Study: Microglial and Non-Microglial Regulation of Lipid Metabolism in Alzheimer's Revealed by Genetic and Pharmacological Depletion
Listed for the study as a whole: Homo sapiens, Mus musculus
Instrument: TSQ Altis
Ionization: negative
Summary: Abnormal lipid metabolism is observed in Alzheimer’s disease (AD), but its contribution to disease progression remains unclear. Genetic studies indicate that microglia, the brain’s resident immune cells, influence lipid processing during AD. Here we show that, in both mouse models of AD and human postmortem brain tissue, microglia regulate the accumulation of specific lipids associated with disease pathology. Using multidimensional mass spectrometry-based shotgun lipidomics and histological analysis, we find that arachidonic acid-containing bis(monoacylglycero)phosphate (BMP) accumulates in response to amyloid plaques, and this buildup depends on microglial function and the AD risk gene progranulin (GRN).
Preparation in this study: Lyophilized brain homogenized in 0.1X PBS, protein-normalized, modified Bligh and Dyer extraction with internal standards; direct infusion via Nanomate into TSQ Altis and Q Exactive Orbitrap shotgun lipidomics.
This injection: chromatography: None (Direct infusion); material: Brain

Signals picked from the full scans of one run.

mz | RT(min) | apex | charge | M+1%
945.6 | 0.80 | 4.9e4 | - | -
985.0 | 0.80 | 3.2e4 | - | -
724.7 | 0.82 | 8.5e4 | - | -
615.5 | 0.82 | 6.2e4 | - | -
604.1 | 0.82 | 6.0e4 | - | -
943.4 | 0.82 | 6.0e4 | - | -
703.8 | 0.82 | 5.8e4 | - | -
893.5 | 0.82 | 5.5e4 | - | -
910.8 | 0.82 | 4.7e4 | 1 | 81
638.7 | 0.82 | 4.3e4 | - | -
814.5 | 0.83 | 1.0e5 | - | -
823.7 | 0.83 | 7.3e4 | - | -
813.0 | 0.83 | 7.0e4 | - | -
737.1 | 0.83 | 6.6e4 | - | -
860.3 | 0.83 | 6.3e4 | - | -
707.2 | 0.83 | 4.5e4 | - | -
960.6 | 0.83 | 4.2e4 | - | -
761.1 | 0.84 | 9.9e4 | - | -
639.9 | 0.84 | 6.2e4 | - | -
628.3 | 0.84 | 4.9e4 | - | -
614.7 | 0.86 | 6.5e4 | - | -
891.5 | 0.86 | 6.4e4 | - | -
651.7 | 0.86 | 4.7e4 | - | -
994.2 | 0.86 | 4.5e4 | - | -
820.3 | 0.87 | 1.0e5 | 1 | 60
865.8 | 0.87 | 9.7e4 | - | -
787.0 | 0.87 | 8.9e4 | - | -
881.8 | 0.87 | 7.0e4 | - | -
757.2 | 0.87 | 6.6e4 | - | -
624.4 | 0.87 | 5.3e4 | - | -
805.8 | 0.87 | 4.9e4 | - | -
973.0 | 0.87 | 3.0e4 | - | -
809.8 | 0.88 | 7.2e4 | - | -
948.8 | 0.88 | 6.1e4 | - | -
802.0 | 0.88 | 5.3e4 | - | -
698.5 | 0.88 | 5.2e4 | - | -
960.3 | 0.88 | 4.8e4 | - | -
933.1 | 0.88 | 4.3e4 | - | -
981.5 | 0.88 | 4.2e4 | - | -
956.1 | 0.88 | 3.8e4 | - | -
948.0 | 0.88 | 3.1e4 | - | -
703.2 | 0.90 | 8.0e4 | - | -
909.0 | 0.90 | 5.7e4 | - | -
607.3 | 0.90 | 5.5e4 | - | -
994.7 | 0.90 | 5.1e4 | - | -
874.6 | 0.90 | 5.0e4 | - | -
677.6 | 0.90 | 3.6e4 | - | -
871.3 | 0.94 | 6.6e4 | - | -
707.6 | 0.94 | 5.3e4 | - | -
937.3 | 0.96 | 5.1e4 | - | -
